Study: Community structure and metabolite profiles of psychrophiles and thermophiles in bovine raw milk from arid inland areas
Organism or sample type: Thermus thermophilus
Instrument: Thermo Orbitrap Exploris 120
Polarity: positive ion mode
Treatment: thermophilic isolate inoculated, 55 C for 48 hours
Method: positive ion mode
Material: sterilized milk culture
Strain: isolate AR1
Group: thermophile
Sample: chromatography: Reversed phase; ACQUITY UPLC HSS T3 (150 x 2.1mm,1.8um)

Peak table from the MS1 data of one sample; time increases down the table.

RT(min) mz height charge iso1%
7.07 614.451 2.7e5 - -
7.07 972.447 2.5e5 - -
7.07 133.102 2.2e5 - -
7.07 262.181 2.2e5 - -
7.07 862.432 2.2e5 - -
7.07 847.619 1.8e5 - -
7.07 123.092 1.7e5 - -
7.07 575.413 1.6e5 - -
7.07 613.516 1.6e5 - -
7.08 575.378 3.4e5 - -
7.08 401.220 2.5e5 - -
7.08 488.329 2.4e5 - -
7.08 370.405 2.1e5 - -
7.08 544.546 2.0e5 - -
7.08 412.452 1.9e5 - -
7.08 597.396 1.6e5 - -
7.08 226.181 1.5e5 - -
7.08 864.808 2.2e5 - -
7.08 840.208 2.1e5 - -
7.08 610.218 1.6e5 - -
7.09 972.697 2.5e5 - -
7.09 387.254 2.5e5 - -
7.09 776.574 2.3e5 - -
7.09 859.419 2.1e5 - -
7.09 287.222 2.1e5 - -
7.09 180.990 1.8e5 - -
7.09 213.114 1.6e5 - -
7.10 394.317 3.7e5 - -
7.10 103.508 3.4e5 - -
7.10 527.399 2.1e5 - -
7.10 480.515 2.0e5 - -
7.10 429.373 1.9e5 - -
7.10 624.629 1.8e5 - -
7.10 111.521 1.7e5 - -
7.10 920.741 1.7e5 - -
7.10 774.161 1.5e5 - -
7.10 551.426 1.9e5 - -
7.10 369.393 1.9e5 - -
7.10 782.361 1.7e5 - -
7.10 572.541 1.6e5 - -
7.11 971.208 2.6e5 - -
7.11 496.474 2.3e5 - -
7.12 111.522 2.0e5 - -
7.12 122.097 1.8e5 - -
7.13 859.819 2.9e5 - -
7.13 972.448 2.8e5 - -
7.13 939.787 2.8e5 - -
7.13 280.163 2.0e5 - -
7.13 733.552 1.9e5 - -
7.13 845.005 1.9e5 - -
7.13 861.830 1.9e5 - -
7.13 782.955 1.8e5 - -
7.13 239.149 1.5e5 - -
7.13 242.248 2.7e5 - -
7.13 430.380 1.8e5 - -
7.13 186.981 1.7e5 - -
7.13 844.405 1.6e5 - -
7.13 658.512 1.6e5 - -
7.13 715.234 1.3e5 - -
7.14 863.425 2.3e5 - -
7.14 879.517 1.8e5 - -
7.14 671.176 1.7e5 - -
7.14 609.271 1.5e5 - -
7.14 844.804 2.5e5 - -
7.14 843.676 1.5e5 - -
7.15 860.609 2.1e5 - -
7.15 597.394 1.9e5 - -
7.15 853.597 3.5e5 - -
7.15 757.421 3.2e5 - -
7.15 864.215 3.0e5 - -
7.15 859.419 2.3e5 - -
7.15 694.483 2.3e5 - -
7.15 891.700 2.3e5 - -
7.15 781.964 2.3e5 - -
7.15 683.395 2.2e5 - -
7.15 971.710 2.2e5 - -
7.15 828.197 1.8e5 - -
7.15 668.656 1.7e5 - -
7.15 971.459 1.4e5 - -
7.16 723.388 3.7e5 - -
7.16 103.508 3.6e5 - -
7.16 849.001 3.4e5 - -
7.16 668.533 3.3e5 - -
7.16 778.563 3.0e5 - -
7.16 411.363 2.8e5 - -
7.16 787.606 2.6e5 - -
7.16 737.504 2.6e5 - -
7.16 967.200 2.4e5 - -
7.16 774.563 2.3e5 - -
7.16 864.806 2.3e5 - -
7.16 850.025 2.3e5 - -
7.16 355.246 2.1e5 - -
7.16 501.377 2.0e5 - -
7.16 768.635 1.3e5 - -
7.16 608.671 1.3e5 - -
7.16 862.232 3.6e5 - -
7.16 855.219 2.6e5 - -
7.16 111.522 2.4e5 - -
7.16 457.351 2.4e5 - -
7.16 230.140 2.2e5 - -
